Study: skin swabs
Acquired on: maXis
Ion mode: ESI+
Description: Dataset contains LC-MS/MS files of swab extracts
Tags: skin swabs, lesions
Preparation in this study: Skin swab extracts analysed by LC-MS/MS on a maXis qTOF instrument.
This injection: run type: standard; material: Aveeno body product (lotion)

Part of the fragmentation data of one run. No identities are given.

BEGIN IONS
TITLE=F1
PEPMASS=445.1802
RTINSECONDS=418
145.015 145
175.023 131
184.952 527
191.006 164
201.003 131
224.988 165
249.113 149
271.045 133
276.986 180
278.064 147
301.073 147
314.091 139
334.160 236
335.130 147
335.175 369
337.263 131
392.297 174
406.210 165
408.205 335
409.204 494
409.272 228
410.202 381
411.207 999
425.390 137
427.797 147
436.255 155
443.284 129
443.331 585
END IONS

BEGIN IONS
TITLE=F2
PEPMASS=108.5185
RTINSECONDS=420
87.002 409
89.008 500
90.957 559
95.012 422
98.014 999
99.951 440
END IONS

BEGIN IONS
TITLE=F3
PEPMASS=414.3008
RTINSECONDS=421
135.923 445
157.103 789
172.004 966
188.139 923
189.133 504
210.891 118
225.899 940
227.894 604
244.106 160
244.983 462
248.001 739
313.947 554
363.147 646
372.177 495
372.727 453
396.425 386
397.284 588
412.361 134
412.422 999
END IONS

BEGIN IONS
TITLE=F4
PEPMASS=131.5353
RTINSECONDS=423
88.000 130
90.905 541
95.052 671
100.013 648
108.961 687
111.024 999
112.015 351
113.964 900
117.960 282
121.965 366
124.965 625
END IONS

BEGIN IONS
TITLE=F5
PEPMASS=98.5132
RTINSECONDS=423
78.000 999
90.008 931
96.010 703
97.011 762
END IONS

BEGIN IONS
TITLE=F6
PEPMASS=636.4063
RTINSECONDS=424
117.095 74
177.110 85
190.871 49
197.230 48
222.138 62
227.894 64
247.004 81
283.185 70
308.217 57
333.188 53
342.193 56
377.082 53
427.768 60
441.287 46
445.971 54
462.060 47
532.516 96
563.588 74
565.310 54
570.344 49
572.778 64
577.843 51
608.916 50
610.848 76
626.430 84
633.922 168
634.428 221
636.408 999
END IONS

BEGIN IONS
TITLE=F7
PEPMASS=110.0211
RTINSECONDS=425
77.999 97
86.009 106
87.005 302
88.005 80
89.007 66
90.009 178
93.949 20
95.063 17
96.005 130
96.090 31
98.015 104
98.960 61
99.014 140
99.949 77
110.021 999
END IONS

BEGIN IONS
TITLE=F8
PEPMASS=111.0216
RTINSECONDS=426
79.001 733
90.008 653
97.956 573
98.963 926
99.014 600
100.959 466
111.020 999
END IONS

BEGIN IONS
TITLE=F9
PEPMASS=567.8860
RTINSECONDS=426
85.104 310
87.052 210
89.060 648
90.063 365
133.087 419
160.978 186
166.093 372
177.114 336
256.025 247
264.197 194
281.058 203
327.752 198
333.187 181
397.397 215
400.999 215
434.238 189
464.249 254
478.784 254
501.353 186
501.650 215
532.682 220
537.880 298
542.296 191
542.795 244
545.858 206
556.925 269
565.435 290
567.888 999
END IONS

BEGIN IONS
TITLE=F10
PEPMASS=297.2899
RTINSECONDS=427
84.090 114
151.148 138
172.955 100
189.125 196
230.055 144
231.895 81
233.893 69
253.063 33
253.981 86
254.978 133
256.263 999
257.267 355
257.812 155
257.926 99
272.980 74
278.019 235
278.072 196
282.321 121
297.288 116
END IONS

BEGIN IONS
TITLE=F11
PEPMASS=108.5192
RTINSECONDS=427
87.005 466
88.508 368
88.841 172
89.007 133
89.508 542
98.515 999
END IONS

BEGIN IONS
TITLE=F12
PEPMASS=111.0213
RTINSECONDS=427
77.997 206
87.005 272
90.011 293
91.011 327
97.125 82
99.949 135
100.015 471
101.014 208
111.022 999
END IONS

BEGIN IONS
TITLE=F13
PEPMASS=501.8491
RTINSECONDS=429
89.060 622
122.066 462
133.063 268
133.087 399
134.093 265
198.236 302
230.033 276
249.046 317
285.301 332
286.287 310
305.156 231
316.178 418
328.266 231
333.181 239
344.841 343
351.382 235
375.201 220
376.929 391
377.210 570
395.964 347
396.223 719
419.724 257
421.255 384
429.866 235
440.220 429
445.164 619
493.333 939
501.842 999
END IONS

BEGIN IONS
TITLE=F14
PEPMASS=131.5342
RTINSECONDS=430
88.012 321
90.905 631
111.019 736
113.967 882
114.024 642
114.955 187
115.967 538
116.972 970
118.970 514
119.977 123
121.960 999
124.962 380
126.967 666
127.952 642
END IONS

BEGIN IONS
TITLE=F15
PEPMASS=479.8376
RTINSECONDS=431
117.092 229
127.152 189
133.089 461
172.860 232
177.042 189
197.225 471
210.116 289
218.110 279
225.886 266
232.125 266
265.165 309
276.157 561
306.272 368
343.710 193
353.246 209
355.899 252
377.203 196
397.945 249
398.355 285
402.795 275
408.267 275
419.250 249
428.912 309
468.260 282
471.321 723
477.318 252
477.514 252
479.832 999
END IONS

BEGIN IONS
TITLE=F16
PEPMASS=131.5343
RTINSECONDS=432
89.905 560
90.901 999
101.014 397
108.959 482
113.964 574
114.965 567
116.974 446
121.964 609
126.967 602
127.955 617
END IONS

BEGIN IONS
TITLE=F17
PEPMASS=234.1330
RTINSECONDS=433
83.086 39
85.102 34
95.086 27
95.100 23
109.102 72
113.120 22
116.963 37
123.118 30
127.971 20
130.987 20
133.060 20
139.981 46
146.972 79
154.990 22
155.176 25
157.981 27
164.986 164
174.981 33
186.005 44
187.006 90
188.001 999
188.033 30
189.002 103
190.002 262
191.996 50
212.202 21
229.031 59
231.029 24
END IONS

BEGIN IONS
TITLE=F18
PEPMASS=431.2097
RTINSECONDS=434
148.991 109
162.968 83
164.987 187
173.969 80
190.986 99
191.976 85
192.979 512
206.007 95
229.068 79
239.238 125
240.079 95
263.236 133
264.141 79
311.166 433
313.272 999
314.274 195
329.176 257
330.182 127
368.201 96
373.184 92
384.203 87
385.207 361
396.223 86
402.208 105
426.231 173
427.239 100
429.217 102
431.211 416
END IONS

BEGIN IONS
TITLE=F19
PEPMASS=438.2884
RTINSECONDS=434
114.031 311
186.932 160
197.016 588
206.056 588
206.974 722
217.198 999
236.082 554
255.836 621
281.063 512
289.983 218
304.101 890
315.301 168
350.174 311
386.823 487
398.923 386
399.222 243
405.706 437
415.252 487
423.177 613
436.455 579
END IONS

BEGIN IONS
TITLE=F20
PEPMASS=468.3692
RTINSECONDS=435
102.055 21
170.118 28
186.949 45
188.129 999
189.132 83
206.139 155
368.347 30
468.368 391
END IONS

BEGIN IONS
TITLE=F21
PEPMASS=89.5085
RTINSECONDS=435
78.999 306
84.002 224
87.005 999
88.007 209
END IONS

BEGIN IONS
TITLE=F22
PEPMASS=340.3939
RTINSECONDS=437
133.931 87
135.923 35
170.960 33
172.956 137
205.836 33
215.855 35
234.056 25
252.861 27
265.253 35
280.262 35
294.243 22
297.878 29
300.030 35
303.079 25
304.079 39
315.883 20
319.984 23
337.906 32
337.975 23
338.271 48
338.380 539
340.394 999
END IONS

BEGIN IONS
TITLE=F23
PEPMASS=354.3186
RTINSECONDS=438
99.063 73
103.047 102
113.079 116
117.073 92
121.098 69
125.079 75
131.088 65
137.081 93
144.069 66
145.109 75
159.970 88
174.965 76
188.131 82
203.078 102
209.166 78
265.254 199
295.283 146
311.880 72
313.290 186
331.305 310
332.302 272
334.261 85
337.104 69
337.307 149
339.292 116
347.190 93
352.393 182
354.320 999
END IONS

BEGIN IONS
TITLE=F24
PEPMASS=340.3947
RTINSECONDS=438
95.964 21
113.964 55
117.956 37
127.111 37
128.151 31
131.927 112
156.003 46
166.954 23
172.955 64
177.123 24
184.860 36
193.070 25
216.989 33
257.961 33
262.980 15
277.889 35
296.334 29
298.018 41
298.842 30
299.122 33
299.814 36
299.843 24
299.899 23
300.122 33
321.286 22
338.145 42
338.379 633
340.395 999
END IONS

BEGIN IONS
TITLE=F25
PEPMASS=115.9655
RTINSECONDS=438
87.922 250
95.951 307
115.966 999
END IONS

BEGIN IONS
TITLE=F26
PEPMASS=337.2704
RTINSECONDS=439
85.101 31
115.976 29
131.137 7
135.924 19
158.965 39
162.000 8
174.955 18
176.981 14
188.869 15
225.032 24
232.969 22
239.051 29
252.151 23
254.868 28
260.062 23
274.894 19
291.872 15
295.183 21
295.920 37
296.330 19
297.807 37
313.031 33
313.886 28
331.910 27
335.247 40
335.285 11
337.273 999
END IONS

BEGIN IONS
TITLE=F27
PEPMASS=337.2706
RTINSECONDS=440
136.997 49
170.970 35
172.954 46
185.011 61
185.978 41
189.006 60
193.050 50
199.006 34
200.001 52
203.019 55
205.033 37
211.005 31
213.031 34
215.029 30
225.044 32
226.050 46
238.065 44
239.057 73
241.056 30
242.049 31
249.129 37
292.902 32
295.192 47
332.137 47
333.128 34
333.163 45
335.162 239
337.267 999
END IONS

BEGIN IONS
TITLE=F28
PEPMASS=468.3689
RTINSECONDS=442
124.080 27
158.123 24
188.130 999
189.133 117
206.141 178
207.144 62
338.305 32
452.220 28
466.474 29
468.370 683
END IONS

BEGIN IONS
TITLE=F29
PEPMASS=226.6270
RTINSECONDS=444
85.117 191
97.969 191
113.965 445
114.956 169
116.967 265
127.973 180
137.121 231
141.003 267
141.962 242
143.958 445
143.997 214
146.974 588
147.954 349
149.135 166
153.130 338
162.011 315
164.985 703
182.000 186
184.943 290
184.985 999
186.958 357
186.978 186
187.996 436
190.011 270
197.050 183
204.967 191
213.082 200
224.976 197
END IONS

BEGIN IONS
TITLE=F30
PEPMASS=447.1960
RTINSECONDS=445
94.866 237
97.973 258
116.958 172
182.955 202
184.951 193
188.128 234
238.826 234
276.825 202
280.812 184
323.129 216
325.143 175
326.144 178
337.195 320
340.287 190
343.151 216
346.158 169
365.107 258
379.295 216
401.224 193
405.166 300
408.794 249
411.216 999
412.231 210
413.216 510
414.967 205
427.790 190
443.220 178
445.189 178
END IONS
